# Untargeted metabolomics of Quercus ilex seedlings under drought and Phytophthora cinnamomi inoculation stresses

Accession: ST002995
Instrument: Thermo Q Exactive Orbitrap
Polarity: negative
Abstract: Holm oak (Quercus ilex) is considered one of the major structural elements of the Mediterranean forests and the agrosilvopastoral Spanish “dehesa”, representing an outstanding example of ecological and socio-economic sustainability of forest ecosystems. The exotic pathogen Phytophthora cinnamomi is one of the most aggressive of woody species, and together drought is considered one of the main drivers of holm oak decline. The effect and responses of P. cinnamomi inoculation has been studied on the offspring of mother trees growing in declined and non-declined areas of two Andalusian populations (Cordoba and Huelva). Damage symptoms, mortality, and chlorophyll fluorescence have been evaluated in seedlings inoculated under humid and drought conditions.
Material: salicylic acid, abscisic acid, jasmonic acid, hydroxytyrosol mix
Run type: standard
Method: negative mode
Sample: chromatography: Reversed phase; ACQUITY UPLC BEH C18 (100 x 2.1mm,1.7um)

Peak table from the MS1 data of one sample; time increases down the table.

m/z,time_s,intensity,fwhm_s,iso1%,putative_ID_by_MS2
96.9695,3,6.8e7,6,0,
114.9896,5,1.4e6,23,-,
207.9311,5,5.8e6,26,-,
241.8919,6,6.2e6,23,-,
125.0242,6,2.0e6,9,-,Pyrogallol; C6H6O3 [M-H]-
212.9107,6,1.7e6,22,-,
232.9442,6,1.5e6,22,-,
309.8792,6,1.5e6,23,-,
96.9695,8,6.7e7,7,-,
164.9569,12,1.1e7,23,-,
216.9282,12,6.2e6,22,-,
78.9590,12,6.1e6,7,-,
117.9286,12,2.2e6,6,-,
112.9855,15,2.8e8,4,-,
198.9362,16,2.7e6,25,-,
96.9695,17,6.8e7,9,-,
117.9286,17,2.1e6,6,-,
96.9601,19,2.3e6,11,-,
116.9284,19,1.9e7,16,-,
78.9590,19,6.0e6,6,-,
100.9335,19,3.5e6,7,-,
235.9260,21,8.2e6,28,-,
96.9695,22,6.5e7,6,-,
231.9315,22,2.0e6,5,-,
212.9386,23,7.5e6,3,-,
184.9436,23,6.2e6,3,-,
280.9257,23,1.5e6,6,-,
314.9524,23,1.4e6,3,-,
230.9490,23,1.3e6,3,-,
178.9777,23,3.8e7,2,3,
206.9727,23,2.0e7,3,5,
150.9828,23,5.1e6,4,-,
256.9551,23,4.7e6,4,-,
246.9650,23,3.6e6,3,-,
228.9599,23,2.3e6,3,-,
174.9560,24,3.6e7,2,3,
158.9785,24,1.0e7,3,12,
272.8988,24,8.5e6,3,-,
226.9275,24,6.9e6,3,-,
190.9284,24,4.7e6,3,-,
146.9385,24,2.8e6,3,-,
210.9499,24,2.1e6,5,-,
208.9169,24,1.6e6,2,-,
152.9783,24,1.6e6,3,-,
402.8565,24,1.5e6,6,-,
146.9611,24,1.4e6,3,-,
242.9433,25,3.2e6,4,-,
248.9094,25,1.5e6,3,-,
248.9604,27,5.1e7,3,5,
316.9478,27,3.9e7,2,-,
180.9730,27,2.5e7,3,3,
384.9354,27,2.2e7,2,-,
254.9264,27,7.7e6,3,-,
322.9136,27,6.4e6,3,-,
264.9343,27,4.3e6,3,-,
300.9317,27,2.0e6,3,-,
128.9595,27,1.9e6,3,-,
371.9006,27,1.5e6,3,-,
338.8873,27,1.4e6,3,-,
164.9569,28,2.1e7,5,-,
232.9443,28,7.7e6,4,-,
284.9158,28,1.9e6,4,-,
96.9601,28,1.8e6,3,-,
140.9860,28,1.8e6,5,-,
172.9578,28,1.7e6,3,-,
239.9029,29,2.6e6,5,-,
105.0172,29,2.4e6,3,-,
285.9083,29,2.3e6,5,-,
144.9233,29,2.2e6,2,-,
335.8908,29,2.2e6,3,-,
200.9433,29,1.9e6,3,-,
138.9875,29,1.7e6,2,-,
174.9468,29,1.5e6,4,-,
140.9765,30,3.6e6,3,-,
159.9390,30,3.3e6,4,-,
134.8946,30,3.1e6,5,-,
96.9695,31,6.2e7,6,-,
100.9335,31,7.5e6,6,-,
144.9233,31,2.8e6,3,-,
115.9205,31,1.5e6,7,10,
112.9855,32,3.1e8,7,-,
117.9286,32,2.7e6,7,-,
116.9284,34,2.7e7,13,-,
96.9695,35,8.1e7,13,-,
114.9339,35,1.4e6,12,-,
96.9695,36,8.6e7,2,-,
194.9464,36,1.8e7,8,-,
216.9283,36,8.3e6,8,-,
78.9590,36,7.8e6,11,-,
176.9358,36,7.1e6,9,-,
196.8947,36,3.7e6,8,-,
314.9051,36,3.1e6,7,-,
142.9749,36,2.3e6,13,-,
198.9178,36,1.3e6,9,-,
292.9234,36,1.3e6,6,-,
204.9021,37,1.5e6,143,-,
100.9335,38,2.9e6,5,-,
241.8920,39,7.8e6,159,2,
291.8744,39,1.5e6,160,-,
207.9311,40,7.1e6,191,-,
247.8577,40,1.8e6,22,-,
113.5558,41,4.7e6,5,-,
112.4193,41,4.5e6,5,-,
112.9854,42,2.1e9,5,2,
226.9784,42,1.7e8,5,4,
248.9601,42,2.6e7,6,4,C4F6NaO4-
210.9623,42,2.3e7,5,3,
212.9107,42,3.8e6,6,-,
112.4179,42,3.5e6,7,-,
113.5574,42,3.4e6,5,-,
232.9442,42,2.8e6,7,-,
411.8929,42,2.7e6,5,-,
275.9182,42,1.8e6,6,-,
180.9729,42,1.6e6,6,-,
377.8664,42,1.5e6,5,-,
309.8792,43,2.3e6,71,-,
152.9780,43,1.7e6,6,-,
384.9348,43,1.4e6,4,-,
303.9132,43,1.3e6,6,-,
96.9600,45,2.8e6,4,-,
145.9307,45,1.9e6,322,-,
96.9695,48,6.4e7,3,-,H2O4P-
117.9285,48,1.8e6,3,-,
89.0243,48,1.4e6,6,-,
78.9590,49,5.8e6,6,-,
235.9260,52,9.6e6,291,-,
78.9590,54,5.6e6,4,-,
100.9335,54,2.7e6,11,-,
113.9887,55,7.2e6,25,1,
161.0454,58,2.4e6,147,-,
96.9695,59,6.7e7,9,-,
78.9590,59,5.9e6,15,-,
117.9286,59,1.9e6,16,-,
100.9335,62,2.7e6,11,-,
112.9855,70,2.9e8,11,-,
117.9286,72,2.1e6,17,-,
112.9896,73,1.9e6,34,-,
167.0348,79,6.7e6,9,9,C8H7O4-
169.0505,79,4.2e6,7,8,C8H9O4-
137.0242,79,1.3e6,17,9,
112.9855,80,3.0e8,8,-,
96.9695,80,6.9e7,3,-,
78.9590,80,6.2e6,15,-,
112.9818,83,2.2e6,22,-,
117.9286,85,2.0e6,5,-,
112.9855,89,2.9e8,13,-,
96.9695,89,6.9e7,11,0,
78.9589,89,6.4e6,5,-,
100.9335,89,3.1e6,18,-,
96.9602,92,2.3e6,5,-,
112.9896,94,1.7e6,13,-,
96.9695,95,6.8e7,11,-,
113.9887,95,6.4e6,12,-,
78.9590,95,6.0e6,10,-,
100.9335,96,3.1e6,6,-,
78.9590,102,6.0e6,4,-,
100.9335,102,3.0e6,6,-,
117.9286,102,2.2e6,16,-,
113.9887,104,6.1e6,7,-,
198.9363,104,3.0e6,252,-,
96.9601,104,2.7e6,18,-,
125.0242,104,2.2e6,139,-,Pyrogallol; C6H6O3 [M-H]-
144.9233,104,1.5e6,14,-,
113.9887,108,5.9e6,5,-,
117.9286,108,2.3e6,13,-,
78.9590,110,6.4e6,7,-,
144.9233,110,1.3e6,3,-,
96.9695,111,7.3e7,15,-,
113.9887,111,6.6e6,19,-,
91.0036,111,6.2e6,83,-,
100.9335,111,3.3e6,12,-,
112.9896,112,1.7e6,34,-,
78.9590,114,5.9e6,4,-,
96.9695,116,6.6e7,10,-,
78.9590,117,5.7e6,6,-,
100.9335,121,3.2e6,9,-,
117.9286,121,2.1e6,7,-,
96.9695,125,6.2e7,9,-,
78.9590,125,5.2e6,6,-,
96.9601,129,2.3e6,5,-,
112.9893,131,1.5e6,17,-,
100.9335,132,2.9e6,14,-,
78.9590,133,5.7e6,6,-,
112.9820,133,2.2e6,27,-,
96.9601,133,2.0e6,3,-,
117.9286,133,2.0e6,13,-,
112.9814,133,1.8e6,19,-,
96.9601,136,2.3e6,10,-,
112.9855,136,2.4e8,8,2,
78.9590,137,5.5e6,7,-,
96.9601,144,2.2e6,2,-,
117.9286,144,2.0e6,11,-,
112.9895,146,1.6e6,23,-,
100.9335,147,2.8e6,4,-,
96.9696,150,5.7e7,3,-,
112.9855,152,2.6e8,3,2,
96.9695,152,6.4e7,3,-,
100.9335,152,2.7e6,7,-,
125.0243,153,2.1e6,13,-,C6H5O3-
112.9855,155,2.6e8,3,-,
117.9286,156,1.9e6,5,-,
96.9695,158,6.4e7,9,-,
113.9887,158,5.9e6,6,-,
100.9335,158,3.1e6,4,-,
96.9603,161,1.6e6,4,-,
112.9855,162,2.8e8,7,2,
78.9590,163,5.2e6,4,-,
112.9896,164,1.7e6,14,-,
96.9695,166,6.0e7,11,-,
78.9590,167,4.7e6,4,-,
78.9590,171,4.9e6,3,-,
100.9335,171,2.8e6,12,-,
112.9893,171,1.8e6,13,-,
285.9083,171,1.3e6,255,-,
112.9855,175,3.2e8,10,-,
96.9695,175,5.6e7,11,-,
100.9335,175,3.1e6,8,-,
78.9590,176,5.0e6,13,-,
113.9887,182,7.1e6,12,-,
112.9895,182,2.0e6,24,-,
112.9855,186,3.1e8,3,2,
112.9855,189,2.9e8,3,-,
78.9590,190,4.7e6,11,-,
100.9335,193,3.4e6,14,-,
96.9601,194,1.5e6,17,-,
117.9286,196,2.5e6,23,-,
112.9855,197,3.0e8,9,-,
153.0556,197,8.9e7,6,8,
96.9695,197,5.6e7,6,-,
116.9284,197,2.0e7,175,-,
78.9590,197,5.1e6,8,-,
123.0450,197,5.0e6,6,7,
100.9335,197,3.3e6,6,-,
297.9779,197,1.9e6,6,13,
96.9695,200,5.2e7,6,-,
151.0399,205,2.8e6,8,9,C8H7O3-
112.9855,208,3.0e8,11,-,
100.9335,209,3.6e6,13,-,
96.9695,210,5.1e7,7,-,
78.9590,210,4.2e6,8,-,
112.9855,213,3.0e8,3,-,
117.9286,214,1.9e6,5,-,
167.0348,215,2.3e6,5,7,C8H7O4-
78.9590,216,4.4e6,6,-,
144.9233,217,1.4e6,55,-,
117.9286,217,2.1e6,12,-,
112.9820,218,2.7e6,15,-,
112.9855,221,3.4e8,6,2,
96.9695,221,4.8e7,11,-,
91.0036,221,5.4e6,74,-,
78.9590,221,4.3e6,3,-,
100.9335,222,4.1e6,11,-,
174.9560,222,4.0e6,55,-,
112.9855,225,3.1e8,13,-,
78.9590,225,4.1e6,5,-,
144.9233,228,1.3e6,10,-,
78.9590,237,4.1e6,11,-,
96.9695,238,4.6e7,36,-,
113.9887,238,6.6e6,15,-,
112.9896,238,1.9e6,31,-,
112.9819,239,2.3e6,15,-,
78.9590,242,4.0e6,5,-,
113.9887,244,7.1e6,11,-,
259.1185,245,1.6e6,4,-,C12H19O6-
117.9286,246,2.2e6,7,-,
174.9560,250,4.9e6,9,-,
144.9233,250,1.4e6,11,-,
144.9233,255,1.5e6,8,-,
112.9855,256,3.2e8,4,-,
78.9590,256,3.9e6,7,-,
130.9440,257,1.7e6,38,-,
116.9284,259,2.0e7,30,-,
117.9286,259,2.5e6,19,-,
110.9758,259,1.4e6,44,-,
112.9896,260,2.0e6,24,-,
112.9855,263,3.2e8,8,2,
78.9590,263,3.9e6,7,-,
144.9233,263,1.7e6,5,-,
130.9440,264,1.9e6,8,-,
130.9440,267,1.9e6,4,-,
78.9590,268,3.6e6,3,-,
112.9855,269,3.1e8,6,-,
78.9590,273,3.4e6,5,-,
110.9758,273,1.5e6,14,-,
195.0297,275,2.5e6,3,-,
91.0036,276,6.1e6,47,-,
137.0242,276,1.4e6,15,-,C7H5O3-
144.9233,277,1.6e6,19,-,
96.9695,279,3.9e7,13,-,
112.9855,280,3.2e8,12,2,
112.9896,281,1.8e6,13,-,
130.9440,282,2.2e6,14,-,
174.9559,286,6.2e6,40,-,
112.9815,288,2.5e6,11,-,
243.1235,288,1.9e6,5,12,
345.1340,289,1.5e6,3,21,C19H21O6-
112.9855,292,2.9e8,3,-,
117.9286,293,2.3e6,6,-,
110.9758,293,1.5e6,19,-,
223.0974,293,1.5e6,4,-,
96.9696,293,3.8e7,3,-,
78.9590,293,3.4e6,6,-,
130.9440,293,2.7e6,15,-,
131.0712,294,1.4e6,3,-,
117.9286,296,2.4e6,6,-,
174.9559,297,6.5e6,7,-,
78.9590,297,3.2e6,4,-,
112.9896,297,2.0e6,19,-,
112.9855,299,3.1e8,2,-,
112.9855,301,3.2e8,5,2,
144.9233,302,1.6e6,6,-,
130.9440,303,2.9e6,6,-,
110.9758,305,1.7e6,15,-,
215.0097,306,4.4e6,370,-,C10H3N2O4-
345.1340,307,5.4e6,3,20,
225.1132,309,1.6e7,4,13,C12H17O4-
293.1007,309,1.7e6,4,14,C13H18NaO6-
130.9440,310,3.1e6,7,-,
78.9590,310,3.1e6,10,-,
117.9286,310,2.5e6,19,-,
112.9896,310,2.1e6,19,-,
112.9855,317,3.3e8,11,2,
130.9440,317,3.3e6,6,2,
96.9695,318,3.5e7,3,-,
96.9695,320,3.3e7,17,-,
112.9855,324,3.1e8,5,2,
78.9590,324,3.3e6,6,-,
91.0036,325,4.3e6,53,-,
130.9440,326,3.7e6,9,-,
110.9758,326,1.9e6,19,-,
112.9855,329,3.2e8,3,-,
345.1342,329,9.6e7,3,21,C19H21O6-
391.1397,329,1.5e7,3,22,C20H23O8-
413.1216,329,1.3e7,3,23,C20H22NaO8-
459.1272,329,1.0e7,3,23,
443.1111,329,8.4e6,3,19,C19H24O10P-
481.1090,329,4.1e6,3,21,
465.0929,329,2.6e6,4,20,C19H23NaO10P-
381.1108,329,1.5e6,3,-,
445.0594,329,1.5e6,3,31,
143.0862,329,1.3e6,3,-,
112.9813,331,2.2e6,10,-,
117.9286,332,2.4e6,11,-,
130.9440,335,4.0e6,9,-,
101.9337,335,1.4e6,17,-,
112.9855,335,3.3e8,3,2,
100.9335,335,1.0e7,85,-,
174.9560,335,8.2e6,43,-,
78.9590,335,2.9e6,11,-,
117.9286,335,2.7e6,9,-,
144.9233,335,2.0e6,7,-,
347.1497,338,6.1e6,3,20,
393.1554,338,1.3e6,3,22,
130.9440,340,4.0e6,5,-,
115.9205,340,2.1e6,89,-,
112.9855,341,3.0e8,6,2,
78.9590,343,3.0e6,5,-,
112.9855,346,3.2e8,18,2,
144.9233,346,2.1e6,19,-,
174.9559,350,8.3e6,11,-,
130.9440,350,4.8e6,11,-,
101.9337,350,1.4e6,11,-,
130.9440,353,4.7e6,5,-,
115.9205,353,2.5e6,19,-,
96.9695,354,3.1e7,9,-,
78.9589,354,3.0e6,4,-,
117.9286,354,2.6e6,20,-,
113.9887,355,7.2e6,6,-,
93.0343,357,2.7e6,2,12,
113.9887,358,7.0e6,5,-,
137.0243,359,3.2e8,4,8,
297.0378,359,3.4e7,3,16,
272.9993,359,1.9e7,5,10,
205.0117,359,1.4e7,5,10,C8H6NaO5-
256.9832,359,5.8e6,4,7,
281.9466,359,3.3e6,4,10,
235.0011,359,2.7e6,4,-,
112.9895,359,1.9e6,27,-,
222.0018,359,1.9e6,5,7,
236.9494,359,1.8e6,4,-,
266.9822,359,1.6e6,4,7,
290.9577,359,1.4e6,5,10,
78.9590,361,2.9e6,11,-,
101.9336,361,1.6e6,9,-,
221.9467,363,4.7e6,311,-,
116.9284,364,2.3e7,116,-,
174.9559,364,9.4e6,27,-,
112.9855,365,3.3e8,6,-,
117.9285,365,2.7e6,16,-,
144.9233,365,2.1e6,11,-,
101.9336,366,1.6e6,5,-,
113.9887,368,7.3e6,12,-,
101.9336,373,1.7e6,6,-,
112.9816,374,2.6e6,21,-,
130.9440,377,5.5e6,23,2,
144.9233,377,2.4e6,12,-,
112.9855,378,3.2e8,14,-,
96.9695,378,2.8e7,5,-,
78.9590,378,2.9e6,15,-,
101.9336,378,1.7e6,6,-,
